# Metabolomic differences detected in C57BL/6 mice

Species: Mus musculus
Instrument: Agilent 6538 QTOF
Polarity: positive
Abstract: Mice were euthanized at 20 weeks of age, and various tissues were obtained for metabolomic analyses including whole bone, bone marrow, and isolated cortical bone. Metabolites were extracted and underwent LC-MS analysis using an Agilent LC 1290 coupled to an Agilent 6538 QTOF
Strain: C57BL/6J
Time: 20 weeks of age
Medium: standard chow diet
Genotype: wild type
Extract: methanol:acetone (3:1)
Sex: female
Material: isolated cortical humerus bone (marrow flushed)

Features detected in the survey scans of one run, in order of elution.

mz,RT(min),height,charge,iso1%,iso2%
600.272,7.06,3.4e3,-,-,-
715.427,7.06,3.3e3,-,-,-
158.092,7.06,2.2e3,-,-,-
730.228,7.06,2.1e3,-,-,-
611.323,7.06,1.9e3,-,-,-
318.604,7.06,1.9e3,-,-,-
283.652,7.08,3.0e3,-,-,-
223.030,7.08,1.9e3,-,-,-
338.107,7.08,1.9e3,-,-,-
490.283,7.11,8.2e3,-,-,-
274.669,7.11,7.5e3,2,35,-
236.076,7.13,7.1e3,-,-,-
258.124,7.13,4.2e3,-,-,-
425.224,7.13,3.4e3,3,52,-
584.327,7.13,2.9e3,-,-,-
634.830,7.13,2.6e3,-,-,-
253.629,7.13,2.5e3,-,-,-
134.891,7.13,2.1e3,-,-,-
129.933,7.13,2.1e3,-,-,-
566.309,7.15,6.7e3,-,-,-
272.655,7.15,6.6e3,2,31,-
269.643,7.15,4.7e3,-,-,-
162.943,7.15,3.4e3,-,-,-
623.864,7.15,3.2e3,2,66,-
126.089,7.15,2.5e3,-,-,-
574.249,7.15,2.3e3,-,-,-
562.294,7.15,2.3e3,-,-,-
192.956,7.15,2.2e3,-,-,-
219.080,7.15,2.2e3,-,-,-
305.604,7.15,2.0e3,-,-,-
113.105,7.15,1.9e3,-,-,-
269.637,7.18,5.7e3,-,-,-
128.960,7.18,4.6e3,-,-,-
572.250,7.18,4.3e3,-,-,-
288.014,7.18,3.1e3,-,-,-
633.333,7.18,2.2e3,-,-,-
290.013,7.18,1.8e3,-,-,-
869.730,7.18,1.7e3,1,69,-
867.718,7.18,1.7e3,-,-,-
299.061,7.18,1.6e3,-,-,-
139.984,7.18,1.5e3,-,-,-
146.064,7.20,8.7e3,-,-,-
480.338,7.20,6.7e3,1,27,-
731.591,7.20,1.7e3,-,-,-
128.140,7.22,1.8e3,-,-,-
160.947,7.22,1.6e3,-,-,-
454.320,7.24,3.7e3,-,-,-
117.957,7.24,2.9e3,-,-,-
238.997,7.24,2.4e3,-,-,-
107.070,7.24,1.5e3,-,-,-
213.063,7.24,1.4e3,-,-,-
166.133,7.27,3.5e3,-,-,-
426.315,7.27,2.8e3,-,-,-
239.002,7.27,2.7e3,-,-,-
371.259,7.27,2.6e3,-,-,-
129.098,7.27,2.6e3,-,-,-
149.935,7.27,2.4e3,-,-,-
104.954,7.27,1.9e3,-,-,-
560.341,7.27,1.9e3,-,-,-
158.088,7.27,1.8e3,-,-,-
200.034,7.27,1.6e3,-,-,-
159.965,7.27,1.6e3,-,-,-
155.137,7.27,1.5e3,-,-,-
372.265,7.27,1.5e3,-,-,-
413.311,7.29,1.9e3,-,-,-
334.115,7.29,1.7e3,-,-,-
550.253,7.31,3.6e3,-,-,-
648.352,7.33,8.6e3,2,53,-
133.036,7.33,5.3e3,-,-,-
336.121,7.33,3.7e3,-,-,-
132.099,7.33,3.2e3,-,-,-
645.875,7.33,3.1e3,2,62,-
439.900,7.33,3.0e3,-,-,-
384.114,7.33,3.0e3,-,-,-
186.105,7.33,2.9e3,-,-,-
163.966,7.33,2.7e3,-,-,-
615.345,7.33,2.1e3,-,-,-
196.855,7.33,1.4e3,-,-,-
137.962,7.36,7.3e3,-,-,-
220.860,7.36,3.3e3,-,-,-
427.321,7.36,3.1e3,-,-,-
637.330,7.36,2.1e3,-,-,-
140.066,7.36,1.8e3,-,-,-
103.131,7.36,1.7e3,-,-,-
197.099,7.36,1.7e3,-,-,-
198.934,7.36,1.4e3,-,-,-
102.951,7.38,7.1e3,-,-,-
655.340,7.38,2.0e3,-,-,-
426.818,7.38,1.9e3,-,-,-
168.003,7.38,1.7e3,-,-,-
254.866,7.38,1.4e3,-,-,-
141.953,7.40,5.1e3,-,-,-
149.940,7.40,1.9e3,-,-,-
148.974,7.40,1.5e3,-,-,-
176.113,7.43,4.5e3,-,-,-
129.929,7.43,1.6e3,-,-,-
131.085,7.47,2.1e3,-,-,-
427.824,7.47,1.8e3,-,-,-
111.943,7.49,6.3e3,-,-,-
220.854,7.49,3.0e3,-,-,-
112.083,7.49,2.7e3,-,-,-
623.351,7.49,2.1e3,-,-,-
194.859,7.49,1.8e3,-,-,-
134.896,7.49,1.6e3,-,-,-
453.164,7.49,1.4e3,-,-,-
237.006,7.52,3.2e3,-,-,-
166.128,7.52,2.9e3,-,-,-
677.352,7.52,1.5e3,-,-,-
379.229,7.52,1.4e3,-,-,-
141.957,7.54,5.8e3,-,-,-
670.365,7.54,5.2e3,2,67,-
667.891,7.54,2.5e3,-,-,-
113.068,7.54,1.5e3,-,-,-
168.856,7.54,1.4e3,-,-,-
191.072,7.56,6.3e3,-,-,-
185.058,7.56,6.0e3,-,-,-
386.757,7.56,1.9e3,-,-,-
315.014,7.56,1.5e3,-,-,-
115.956,7.58,5.4e3,-,-,-
168.111,7.58,4.2e3,-,-,-
220.860,7.58,2.8e3,-,-,-
194.020,7.58,2.1e3,-,-,-
263.109,7.58,1.5e3,-,-,-
211.846,7.58,1.5e3,-,-,-
811.661,7.58,1.4e3,-,-,-
245.967,7.58,1.4e3,-,-,-
147.108,7.61,9.5e3,-,-,-
234.119,7.61,2.7e3,-,-,-
221.874,7.61,2.5e3,-,-,-
204.884,7.63,5.5e3,-,-,-
110.941,7.63,3.7e3,-,-,-
212.140,7.63,3.5e3,-,-,-
242.126,7.63,2.3e3,-,-,-
222.854,7.63,1.6e3,-,-,-
213.861,7.63,1.4e3,-,-,-
248.049,7.65,2.6e3,-,-,-
178.884,7.67,3.5e3,-,-,-
425.303,7.67,1.6e3,-,-,-
269.015,7.67,1.5e3,-,-,-
111.073,7.70,8.6e3,-,-,-
126.101,7.70,4.1e3,-,-,-
153.064,7.70,4.0e3,-,-,-
125.984,7.70,3.5e3,-,-,-
200.039,7.70,2.9e3,-,-,-
285.089,7.70,2.0e3,-,-,-
413.806,7.70,1.5e3,-,-,-
692.378,7.72,4.5e3,2,63,-
469.252,7.72,3.7e3,3,59,-
157.075,7.72,2.2e3,-,-,-
116.970,7.72,1.9e3,-,-,-
126.961,7.74,7.2e3,-,-,-
536.238,7.74,3.5e3,-,-,-
132.075,7.74,3.5e3,-,-,-
186.100,7.74,2.1e3,-,-,-
194.854,7.74,1.8e3,-,-,-
1049.318,7.74,1.4e3,-,-,-
170.087,7.77,8.0e3,-,-,-
238.997,7.77,3.0e3,-,-,-
282.902,7.77,1.5e3,-,-,-
143.995,7.79,5.4e3,-,-,-
212.100,7.79,3.4e3,-,-,-
536.737,7.81,1.9e3,-,-,-
113.105,7.81,1.9e3,-,-,-
242.131,7.81,1.8e3,-,-,-
703.560,7.81,1.8e3,-,-,-
282.107,7.81,1.7e3,-,-,-
272.873,7.81,1.6e3,-,-,-
189.158,7.83,3.9e3,-,-,-
164.960,7.83,2.6e3,-,-,-
214.136,7.83,2.2e3,-,-,-
206.885,7.83,1.9e3,-,-,-
232.886,7.86,1.7e3,-,-,-
377.099,7.86,1.6e3,-,-,-
128.140,7.86,1.4e3,-,-,-
166.133,7.88,3.3e3,-,-,-
189.154,7.90,4.6e3,-,-,-
483.927,7.90,3.7e3,3,61,-
200.034,7.90,2.6e3,-,-,-
176.141,7.90,1.5e3,-,-,-
150.933,7.90,1.5e3,-,-,-
263.109,7.90,1.4e3,-,-,-
720.580,7.90,1.4e3,-,-,-
376.093,7.95,5.4e3,-,-,-
166.128,7.95,3.8e3,-,-,-
129.098,7.95,2.3e3,-,-,-
309.159,7.95,1.8e3,-,-,-
289.119,7.95,1.6e3,-,-,-
242.126,7.97,1.9e3,-,-,-
120.968,7.99,5.6e3,-,-,-
227.111,7.99,1.7e3,-,-,-
121.964,7.99,1.4e3,-,-,-
833.946,8.02,1.8e3,-,-,-
161.101,8.02,1.5e3,-,-,-
240.235,8.02,1.4e3,-,-,-
123.962,8.04,5.4e3,-,-,-
152.055,8.04,4.7e3,-,-,-
186.105,8.04,2.2e3,-,-,-
215.119,8.04,1.6e3,-,-,-
334.841,8.04,1.4e3,-,-,-
245.095,8.06,2.1e3,-,-,-
